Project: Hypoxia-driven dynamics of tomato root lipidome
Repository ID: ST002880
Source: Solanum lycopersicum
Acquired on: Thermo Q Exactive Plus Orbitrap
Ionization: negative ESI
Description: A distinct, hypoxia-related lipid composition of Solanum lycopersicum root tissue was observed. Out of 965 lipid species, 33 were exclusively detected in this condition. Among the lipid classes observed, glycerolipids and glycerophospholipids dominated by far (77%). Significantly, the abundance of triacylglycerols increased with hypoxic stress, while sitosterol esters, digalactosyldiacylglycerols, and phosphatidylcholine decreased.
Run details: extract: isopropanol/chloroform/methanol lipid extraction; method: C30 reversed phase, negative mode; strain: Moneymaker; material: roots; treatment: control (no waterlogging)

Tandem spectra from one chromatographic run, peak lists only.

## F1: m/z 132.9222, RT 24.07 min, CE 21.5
moz = np.array([100.9321,115.9193,132.9221])
h = np.array([50,999,191])

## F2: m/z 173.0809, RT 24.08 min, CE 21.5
moz = np.array([52.0403,59.0123,67.9499,88.0565,99.9239,111.0802,119.9443,129.8781,164.1453,173.0809])
h = np.array([43,53,40,44,48,490,49,172,46,999])

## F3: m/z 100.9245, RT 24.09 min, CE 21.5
moz = np.array([81.9912,100.9245])
h = np.array([19,999])

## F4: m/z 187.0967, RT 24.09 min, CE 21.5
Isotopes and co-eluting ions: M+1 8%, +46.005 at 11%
moz = np.array([87.0623,95.8651,107.0248,113.9246,125.0957,142.8969,143.8976,158.8919,159.8930,187.0966])
h = np.array([30,27,27,31,438,115,132,204,250,999])

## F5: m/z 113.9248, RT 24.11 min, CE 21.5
moz = np.array([68.9942,69.9975,97.9299,113.9248])
h = np.array([984,846,122,999])

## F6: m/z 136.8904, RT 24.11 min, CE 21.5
moz = np.array([54.9895,93.0328,93.0443,136.8905])
h = np.array([25,101,95,999])

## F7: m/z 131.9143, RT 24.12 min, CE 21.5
moz = np.array([99.9242,100.9321,115.9193])
h = np.array([109,46,999])

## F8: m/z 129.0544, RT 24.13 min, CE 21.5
moz = np.array([85.0279,115.8375,122.8713,127.1375,129.0540])
h = np.array([999,383,369,384,486])

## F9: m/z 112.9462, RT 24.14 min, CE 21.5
moz = np.array([68.9942])
h = np.array([999])

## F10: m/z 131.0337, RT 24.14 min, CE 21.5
moz = np.array([52.0039,59.9908,87.0437,96.0653,97.0955,99.9244,113.9249,131.0336])
h = np.array([86,72,272,72,83,365,999,105])

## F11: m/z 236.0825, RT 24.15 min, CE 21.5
moz = np.array([91.9298,103.9186,145.9299,174.0085,176.0240,178.0400,203.9012,203.9405,204.9399,236.0817])
h = np.array([225,238,130,199,850,999,156,551,178,372])

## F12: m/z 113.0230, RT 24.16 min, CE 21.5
moz = np.array([68.9942])
h = np.array([999])

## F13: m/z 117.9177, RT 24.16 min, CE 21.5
moz = np.array([99.9243,100.9242,117.9177])
h = np.array([999,123,288])

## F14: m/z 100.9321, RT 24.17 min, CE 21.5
moz = np.array([99.9243,100.9017,100.9245,100.9321,100.9443,100.9665])
h = np.array([314,5,333,999,140,7])

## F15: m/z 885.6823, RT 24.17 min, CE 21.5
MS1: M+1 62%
moz = np.array([89.1160,142.0573,252.0593,368.0217,472.9635,624.4724,635.4922])
h = np.array([689,787,819,783,999,845,904])

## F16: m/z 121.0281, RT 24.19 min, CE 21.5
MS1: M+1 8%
moz = np.array([55.3127,70.4068,73.3881,91.7859,94.0281,104.4945,121.0281])
h = np.array([31,220,30,30,35,30,999])

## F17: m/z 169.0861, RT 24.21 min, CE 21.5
moz = np.array([71.0485,125.0597,125.0959,169.0859])
h = np.array([77,71,999,416])

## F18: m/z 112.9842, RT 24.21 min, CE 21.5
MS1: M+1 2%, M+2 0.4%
moz = np.array([68.9942,112.9842])
h = np.array([999,107])

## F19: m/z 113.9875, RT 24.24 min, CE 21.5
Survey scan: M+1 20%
moz = np.array([59.0487,68.9942,69.9976,71.1017,97.9297,113.9876])
h = np.array([48,999,821,115,83,183])

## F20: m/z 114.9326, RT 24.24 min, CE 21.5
moz = np.array([54.9308,68.9942,97.9299,97.9801,99.9243,110.9971,114.9327])
h = np.array([25,439,115,23,430,26,999])

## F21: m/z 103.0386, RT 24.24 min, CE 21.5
moz = np.array([57.0331,59.0488,71.0404,100.9245,103.0387])
h = np.array([999,171,106,164,221])

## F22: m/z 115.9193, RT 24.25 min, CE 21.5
moz = np.array([99.9243,115.9193])
h = np.array([115,999])

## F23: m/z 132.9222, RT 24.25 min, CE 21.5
moz = np.array([100.9321,115.9193,116.9194,132.9221])
h = np.array([65,999,41,215])

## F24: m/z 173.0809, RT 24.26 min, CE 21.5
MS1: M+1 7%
moz = np.array([111.0801,129.8778,145.0341,173.0809])
h = np.array([581,57,66,999])

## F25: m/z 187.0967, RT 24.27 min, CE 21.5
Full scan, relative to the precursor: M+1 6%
moz = np.array([59.0122,99.9243,125.0957,142.8970,142.9913,143.8978,158.8920,159.8926,187.0967])
h = np.array([25,34,439,109,30,109,160,187,999])

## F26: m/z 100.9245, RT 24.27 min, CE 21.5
moz = np.array([89.1107,100.9245])
h = np.array([28,999])

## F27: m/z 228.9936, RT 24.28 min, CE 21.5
moz = np.array([112.9840,145.0114,161.8758,167.9778,182.9871,192.1243,196.9150,199.8498,210.2380])
h = np.array([326,69,74,95,557,69,999,102,78])

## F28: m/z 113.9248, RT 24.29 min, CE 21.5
moz = np.array([68.9942,69.9976,97.9299,113.9248])
h = np.array([999,859,60,640])

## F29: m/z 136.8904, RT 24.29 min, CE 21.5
moz = np.array([93.0329,93.0445,136.8904])
h = np.array([178,56,999])

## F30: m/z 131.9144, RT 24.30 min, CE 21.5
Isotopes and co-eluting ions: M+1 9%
moz = np.array([99.9242,100.9321,115.9193])
h = np.array([108,78,999])

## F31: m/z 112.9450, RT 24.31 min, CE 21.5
moz = np.array([68.9942])
h = np.array([999])

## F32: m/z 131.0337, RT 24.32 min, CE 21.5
moz = np.array([85.0644,87.0436,87.1088,99.9244,113.9248,131.0335])
h = np.array([273,909,220,419,999,346])

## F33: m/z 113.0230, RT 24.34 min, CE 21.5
moz = np.array([68.9942])
h = np.array([999])

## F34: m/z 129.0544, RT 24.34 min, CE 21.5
moz = np.array([52.9037,52.9939,76.0988,96.0430])
h = np.array([928,833,878,999])

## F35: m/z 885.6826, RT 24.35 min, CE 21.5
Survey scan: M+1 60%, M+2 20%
moz = np.array([71.0645,71.0687,77.0465,281.3314,303.9449])
h = np.array([458,999,223,192,236])

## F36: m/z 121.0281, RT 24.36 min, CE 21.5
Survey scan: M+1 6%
moz = np.array([70.1051,71.2137,71.2178,92.9793,96.6543,121.0281])
h = np.array([40,116,91,42,43,999])

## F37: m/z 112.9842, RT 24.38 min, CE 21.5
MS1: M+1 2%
moz = np.array([68.9942,112.9842])
h = np.array([999,105])

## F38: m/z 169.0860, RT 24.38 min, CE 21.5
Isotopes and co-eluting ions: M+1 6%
moz = np.array([71.0484,89.9927,95.9623,125.0599,125.0958,135.0047,169.0858])
h = np.array([70,67,62,115,999,58,390])

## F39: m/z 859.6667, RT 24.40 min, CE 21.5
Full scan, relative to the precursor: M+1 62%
moz = np.array([143.9387,219.2620,252.1420,388.7433,616.2946,701.1731])
h = np.array([425,999,411,447,461,529])

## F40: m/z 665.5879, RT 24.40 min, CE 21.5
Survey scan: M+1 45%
moz = np.array([58.9782,73.9561,255.0525,345.8617,621.5977,665.5875])
h = np.array([14,55,15,15,58,999])

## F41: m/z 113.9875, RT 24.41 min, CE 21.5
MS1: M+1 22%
moz = np.array([59.0485,68.9942,69.9975,97.9296,113.9875])
h = np.array([44,999,942,44,229])

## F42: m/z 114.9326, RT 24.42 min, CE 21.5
moz = np.array([68.9942,90.9464,97.9299,99.9241,114.9326])
h = np.array([487,43,74,340,999])

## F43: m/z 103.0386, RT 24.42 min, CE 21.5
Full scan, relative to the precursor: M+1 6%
moz = np.array([57.0331,59.0487,103.0384])
h = np.array([999,286,368])

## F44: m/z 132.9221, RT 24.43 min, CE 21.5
moz = np.array([100.9321,115.9193,132.9221])
h = np.array([68,999,212])

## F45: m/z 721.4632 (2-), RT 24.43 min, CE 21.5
moz = np.array([277.2170,278.2206,279.2329,280.2360,413.2094,415.2261,590.3461,721.4621,1163.6976,1165.7048])
h = np.array([788,97,999,115,389,280,92,139,139,84])

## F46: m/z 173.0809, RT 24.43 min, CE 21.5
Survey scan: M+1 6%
moz = np.array([59.0121,101.0683,111.0800,173.0808])
h = np.array([63,53,501,999])

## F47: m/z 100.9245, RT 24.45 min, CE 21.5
moz = np.array([99.9242,100.9245,100.9321,100.9443])
h = np.array([366,419,999,136])

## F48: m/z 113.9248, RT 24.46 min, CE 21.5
moz = np.array([59.0487,68.9942,69.9976,70.0282,97.9300,113.9247])
h = np.array([44,999,976,286,75,637])

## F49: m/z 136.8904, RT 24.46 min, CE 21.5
moz = np.array([53.9381,59.9803,93.0330,93.0443,136.8904])
h = np.array([30,37,116,70,999])

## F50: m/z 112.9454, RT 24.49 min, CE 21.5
moz = np.array([68.9942])
h = np.array([999])

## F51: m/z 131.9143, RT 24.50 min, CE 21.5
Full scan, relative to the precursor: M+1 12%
moz = np.array([70.8353,70.8395,99.9242,100.9319,115.9193])
h = np.array([66,61,94,50,999])

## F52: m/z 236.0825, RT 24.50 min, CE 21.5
moz = np.array([103.9187,121.1446,149.0448,158.9084,174.0090,176.0250,178.0395,203.9403,204.9397,236.0801])
h = np.array([250,165,131,144,349,832,999,323,288,300])

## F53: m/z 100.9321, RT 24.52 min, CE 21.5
moz = np.array([99.9243,100.9245,100.9321,100.9442,100.9653])
h = np.array([320,359,999,164,8])

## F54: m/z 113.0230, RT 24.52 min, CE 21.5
moz = np.array([68.9942])
h = np.array([999])

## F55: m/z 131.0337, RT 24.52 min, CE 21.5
moz = np.array([85.0645,87.0436,99.9243,113.9249,131.0334])
h = np.array([192,577,441,999,292])

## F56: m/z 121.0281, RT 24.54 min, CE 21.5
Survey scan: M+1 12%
moz = np.array([50.6961,70.3809,71.2059,71.2136,71.2175,93.1709,97.2646,118.2537,121.0281])
h = np.array([32,38,29,117,88,37,31,37,999])

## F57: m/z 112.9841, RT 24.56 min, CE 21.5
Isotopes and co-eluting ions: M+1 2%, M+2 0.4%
moz = np.array([68.9942,112.9841])
h = np.array([999,101])

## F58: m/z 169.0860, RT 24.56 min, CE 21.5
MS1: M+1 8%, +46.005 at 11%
moz = np.array([71.0485,123.0802,125.0958,169.0862])
h = np.array([78,96,999,364])

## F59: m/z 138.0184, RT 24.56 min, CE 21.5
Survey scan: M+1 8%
moz = np.array([53.8035,63.2971,70.7368,70.7411,86.2692,108.0199,138.0183])
h = np.array([42,43,109,207,42,111,999])

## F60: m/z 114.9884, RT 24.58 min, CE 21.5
moz = np.array([68.9942,97.9297,99.9242,114.9876])
h = np.array([515,167,999,68])

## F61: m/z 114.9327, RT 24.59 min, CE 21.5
moz = np.array([68.9942,90.9484,97.9297,99.9243,114.9327])
h = np.array([340,25,75,498,999])

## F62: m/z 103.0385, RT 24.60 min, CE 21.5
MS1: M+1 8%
moz = np.array([57.0331,59.0486,68.9366,103.0384])
h = np.array([999,324,105,228])

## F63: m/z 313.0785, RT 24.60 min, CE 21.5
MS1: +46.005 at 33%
moz = np.array([51.0292,56.9721,75.0071,91.0205])
h = np.array([51,42,174,999])

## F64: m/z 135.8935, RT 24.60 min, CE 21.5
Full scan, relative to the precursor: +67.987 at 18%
moz = np.array([54.1537,61.6843,70.4151,70.4194,135.8934])
h = np.array([47,57,276,131,999])

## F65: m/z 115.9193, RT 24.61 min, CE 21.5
moz = np.array([99.9243,115.9193])
h = np.array([122,999])

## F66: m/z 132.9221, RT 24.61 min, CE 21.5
moz = np.array([100.9322,115.9193,116.9196,132.9221])
h = np.array([52,999,42,205])

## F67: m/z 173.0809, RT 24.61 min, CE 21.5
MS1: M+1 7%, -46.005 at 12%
moz = np.array([70.9673,111.0800,129.8773,155.0577,173.0809])
h = np.array([321,450,93,54,999])

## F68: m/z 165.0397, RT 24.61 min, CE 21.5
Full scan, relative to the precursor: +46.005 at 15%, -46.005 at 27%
moz = np.array([51.0277,121.0280,149.0083,165.0402])
h = np.array([81,229,999,715])

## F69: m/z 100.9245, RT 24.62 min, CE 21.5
moz = np.array([61.0069,70.0406,100.9245])
h = np.array([21,262,999])

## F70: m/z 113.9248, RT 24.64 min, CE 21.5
moz = np.array([68.9942,69.9976,97.9297,113.9248])
h = np.array([999,819,72,641])

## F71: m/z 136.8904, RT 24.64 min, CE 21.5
moz = np.array([93.0331,93.0444,136.8905])
h = np.array([79,48,999])

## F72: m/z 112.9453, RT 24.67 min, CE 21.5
moz = np.array([68.9942])
h = np.array([999])

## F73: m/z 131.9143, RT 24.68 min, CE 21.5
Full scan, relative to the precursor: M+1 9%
moz = np.array([99.9245,100.9320,115.9193])
h = np.array([87,59,999])

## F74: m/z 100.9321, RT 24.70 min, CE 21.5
moz = np.array([99.9243,100.9245,100.9321,100.9442])
h = np.array([310,361,999,158])

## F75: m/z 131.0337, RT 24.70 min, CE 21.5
moz = np.array([70.9456,70.9488,87.0437,99.9243,107.8474,113.9249,131.0333])
h = np.array([604,225,440,490,126,999,195])

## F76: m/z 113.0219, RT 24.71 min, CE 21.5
moz = np.array([68.9942])
h = np.array([999])

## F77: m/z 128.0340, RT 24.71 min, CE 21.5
moz = np.array([50.3460,59.8519,71.2129,71.2170,82.3948,86.8802,88.6507,91.5747,92.1506,128.0343])
h = np.array([172,180,632,491,172,173,210,172,172,999])

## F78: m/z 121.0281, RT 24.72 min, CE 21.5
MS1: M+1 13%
moz = np.array([50.3771,53.1133,69.6473,69.6514,77.9974,92.5026,97.2668,110.2441,118.3641,121.0282])
h = np.array([36,33,430,75,32,35,55,31,40,999])

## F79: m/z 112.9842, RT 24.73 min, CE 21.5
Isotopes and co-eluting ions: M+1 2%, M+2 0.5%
moz = np.array([68.9942,112.9841])
h = np.array([999,106])

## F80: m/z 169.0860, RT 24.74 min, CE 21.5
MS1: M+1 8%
moz = np.array([54.9682,71.0486,71.0651,71.0693,125.0958,131.0557,169.0860])
h = np.array([58,101,200,112,999,54,398])

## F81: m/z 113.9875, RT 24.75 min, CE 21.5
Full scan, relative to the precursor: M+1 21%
moz = np.array([68.9942,69.9976,70.9238,97.9298,113.9875])
h = np.array([999,933,97,108,178])

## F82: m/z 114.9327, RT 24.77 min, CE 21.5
moz = np.array([68.9942,97.9299,99.9242,114.9326])
h = np.array([364,80,462,999])

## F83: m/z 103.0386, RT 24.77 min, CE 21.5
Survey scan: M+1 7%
moz = np.array([57.0331,59.0487,71.9328,103.0384])
h = np.array([999,276,80,253])

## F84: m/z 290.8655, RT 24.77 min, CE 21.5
moz = np.array([75.8818,164.8885,258.8756])
h = np.array([57,123,999])

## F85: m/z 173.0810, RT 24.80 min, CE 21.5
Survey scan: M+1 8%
moz = np.array([59.0122,111.0800,116.9269,117.0995,129.8781,173.0809])
h = np.array([45,492,41,38,88,999])

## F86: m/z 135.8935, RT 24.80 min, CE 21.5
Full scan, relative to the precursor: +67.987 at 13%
moz = np.array([53.9028,67.7586,70.8694,70.8736,81.2926,87.7822,121.4636,135.8934])
h = np.array([52,64,229,118,67,54,74,999])

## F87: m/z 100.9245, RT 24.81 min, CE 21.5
moz = np.array([50.0515,100.9246])
h = np.array([23,999])

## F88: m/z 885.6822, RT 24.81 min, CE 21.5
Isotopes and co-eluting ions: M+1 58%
moz = np.array([172.9713,227.7883,518.0950,598.2279,727.3461])
h = np.array([757,886,842,842,999])

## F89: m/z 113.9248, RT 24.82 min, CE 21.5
moz = np.array([59.0486,68.9942,69.9976,97.9297,113.9248])
h = np.array([45,999,949,123,900])

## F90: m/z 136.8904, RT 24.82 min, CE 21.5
moz = np.array([51.0047,93.0329,93.0442,134.9363,136.8904])
h = np.array([28,109,78,24,999])

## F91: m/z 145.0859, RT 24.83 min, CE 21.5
moz = np.array([83.0485,100.9321,101.9324,115.9193,116.9194,116.9271])
h = np.array([56,451,52,999,110,40])

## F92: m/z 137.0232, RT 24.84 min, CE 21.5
moz = np.array([71.0162,93.0328,93.0442,137.0233])
h = np.array([798,870,362,999])

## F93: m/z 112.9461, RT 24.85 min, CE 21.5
moz = np.array([68.9942])
h = np.array([999])

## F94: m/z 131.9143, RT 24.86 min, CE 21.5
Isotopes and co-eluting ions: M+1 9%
moz = np.array([99.9242,100.9318,115.9193])
h = np.array([76,41,999])

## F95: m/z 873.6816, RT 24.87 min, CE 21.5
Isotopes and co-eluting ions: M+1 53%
moz = np.array([71.2163,71.2198,77.4449,84.4531,95.1524,126.4603,127.7512,235.1974,328.5786,468.9293])
h = np.array([999,419,261,252,365,252,261,292,258,303])

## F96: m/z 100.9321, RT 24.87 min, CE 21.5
moz = np.array([62.9100,100.9321])
h = np.array([7,999])

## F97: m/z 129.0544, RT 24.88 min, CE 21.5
moz = np.array([85.0280,85.9012,99.9247])
h = np.array([999,532,628])

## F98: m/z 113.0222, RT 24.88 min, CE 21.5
moz = np.array([68.9942])
h = np.array([999])

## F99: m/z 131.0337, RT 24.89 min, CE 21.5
moz = np.array([85.0640,87.0437,99.9242,110.8783,113.9248,131.0336])
h = np.array([165,644,431,128,999,243])

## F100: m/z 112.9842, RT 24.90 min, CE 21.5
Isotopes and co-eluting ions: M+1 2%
moz = np.array([68.9942,112.9841])
h = np.array([999,101])
